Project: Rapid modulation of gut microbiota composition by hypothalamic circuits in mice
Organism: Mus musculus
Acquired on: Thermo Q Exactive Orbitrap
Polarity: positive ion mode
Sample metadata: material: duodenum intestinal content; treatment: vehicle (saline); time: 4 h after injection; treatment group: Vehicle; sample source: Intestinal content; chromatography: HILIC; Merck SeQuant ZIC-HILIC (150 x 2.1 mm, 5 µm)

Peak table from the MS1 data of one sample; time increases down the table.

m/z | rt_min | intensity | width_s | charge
162.0583 | 12.08 | 1.3e5 | 48 | -
103.0543 | 12.08 | 1.2e5 | 55 | -
131.1204 | 12.08 | 1.2e5 | 51 | -
116.0342 | 12.08 | 1.2e5 | 13 | -
190.1075 | 12.08 | 1.1e5 | 77 | -
123.0918 | 12.08 | 1.1e5 | 16 | -
166.0934 | 12.08 | 1.1e5 | 26 | -
166.0790 | 12.08 | 1.1e5 | 19 | -
76.0214 | 12.08 | 9.9e4 | 26 | -
155.0814 | 12.08 | 9.1e4 | 87 | -
117.0677 | 12.08 | 8.9e4 | 80 | -
97.0761 | 12.08 | 8.7e4 | 42 | -
156.1019 | 12.08 | 8.7e4 | 38 | -
208.1190 | 12.08 | 8.2e4 | 51 | -
76.0426 | 12.08 | 7.7e4 | 26 | -
181.1336 | 12.08 | 7.4e4 | 58 | -
176.0920 | 12.08 | 7.3e4 | 45 | -
181.0719 | 12.08 | 7.1e4 | 93 | -
101.0710 | 12.08 | 6.7e4 | 87 | -
145.0972 | 12.08 | 6.4e4 | 16 | -
199.1078 | 12.08 | 6.1e4 | 87 | -
256.1752 | 12.08 | 5.8e4 | 80 | -
159.1129 | 12.08 | 5.6e4 | 38 | -
167.0924 | 12.08 | 4.2e4 | 38 | -
100.0505 | 12.08 | 3.6e4 | 19 | -
100.0757 | 12.14 | 1.5e6 | 19 | -
141.1135 | 12.14 | 1.4e6 | 87 | -
170.0924 | 12.14 | 9.0e5 | 35 | 1
178.0086 | 12.14 | 7.0e5 | 13 | -
139.0553 | 12.14 | 5.5e5 | 13 | -
177.1022 | 12.14 | 5.2e5 | 42 | -
88.0393 | 12.14 | 4.8e5 | 87 | -
173.0210 | 12.14 | 3.2e5 | 16 | -
347.1925 | 12.14 | 1.7e5 | 16 | -
434.2244 | 12.14 | 1.4e5 | 26 | -
125.1074 | 12.14 | 1.0e5 | 87 | -
300.2015 | 12.14 | 1.0e5 | 84 | -
154.0862 | 12.14 | 9.3e4 | 55 | -
115.0726 | 12.14 | 7.6e4 | 42 | -
97.0397 | 12.14 | 7.3e4 | 90 | -
171.1128 | 12.14 | 7.3e4 | 68 | -
119.0822 | 12.14 | 7.1e4 | 29 | -
324.2892 | 12.14 | 6.7e4 | 90 | -
185.1284 | 12.14 | 6.4e4 | 64 | -
166.0973 | 12.14 | 6.1e4 | 19 | -
76.0352 | 12.14 | 5.7e4 | 19 | -
137.1073 | 12.14 | 5.3e4 | 32 | -
168.0905 | 12.14 | 4.9e4 | 35 | -
204.1343 | 12.14 | 4.9e4 | 29 | -
783.5704 | 12.14 | 4.6e4 | 19 | -
190.0861 | 12.14 | 4.2e4 | 35 | -
244.1290 | 12.19 | 2.6e5 | 13 | -
221.1132 | 12.19 | 2.6e5 | 10 | -
109.0718 | 12.19 | 5.9e4 | 74 | -
124.0869 | 12.19 | 5.2e4 | 42 | -
244.0943 | 12.24 | 4.4e5 | 13 | -
388.1728 | 12.24 | 2.6e5 | 13 | -
266.0762 | 12.24 | 2.0e5 | 13 | -
383.1647 | 12.30 | 3.5e5 | 13 | -
213.1233 | 12.30 | 5.7e4 | 64 | -
292.2269 | 12.30 | 5.3e4 | 32 | -
81.0480 | 12.30 | 5.0e4 | 39 | -
127.1229 | 12.30 | 4.3e4 | 22 | -
104.1070 | 12.35 | 9.5e5 | 23 | -
319.1609 | 12.35 | 8.0e5 | 10 | -
88.0757 | 12.35 | 6.7e5 | 45 | -
349.0542 | 12.35 | 3.3e5 | 13 | -
152.0221 | 12.35 | 2.4e5 | 51 | -
329.3241 | 12.35 | 1.8e5 | 157 | -
81.0472 | 12.35 | 1.5e5 | 52 | -
407.2655 | 12.35 | 1.4e5 | 19 | -
377.3239 | 12.35 | 8.2e4 | 90 | -
175.9544 | 12.35 | 6.6e4 | 19 | -
138.0663 | 12.35 | 6.5e4 | 38 | -
166.0975 | 12.35 | 5.9e4 | 61 | -
166.1226 | 12.35 | 5.8e4 | 61 | -
102.1278 | 12.35 | 5.8e4 | 90 | -
95.0563 | 12.35 | 5.2e4 | 68 | -
100.0757 | 12.40 | 1.8e6 | 45 | -
79.9898 | 12.40 | 1.4e6 | 29 | -
437.1336 | 12.40 | 3.4e5 | 13 | -
66.0340 | 12.40 | 3.2e5 | 1344 | -
179.1036 | 12.40 | 1.2e5 | 39 | -
425.2505 | 12.40 | 9.5e4 | 13 | -
148.9935 | 12.40 | 8.1e4 | 19 | -
183.1129 | 12.40 | 5.3e4 | 51 | -
396.3103 | 12.40 | 4.8e4 | 71 | -
186.9810 | 12.40 | 4.6e4 | 29 | -
226.0122 | 12.40 | 4.5e4 | 22 | -
247.1651 | 12.46 | 4.3e5 | 16 | -
205.0819 | 12.46 | 3.4e5 | 13 | -
107.9669 | 12.46 | 2.2e5 | 32 | -
102.0663 | 12.46 | 2.1e5 | 16 | -
118.0906 | 12.46 | 1.9e5 | 19 | -
132.1424 | 12.46 | 1.5e5 | 26 | -
133.1077 | 12.46 | 1.1e5 | 13 | -
180.0875 | 12.46 | 7.1e4 | 48 | -
84.0664 | 12.46 | 6.6e4 | 48 | -
168.0932 | 12.46 | 6.6e4 | 42 | -
126.0914 | 12.46 | 6.0e4 | 103 | -
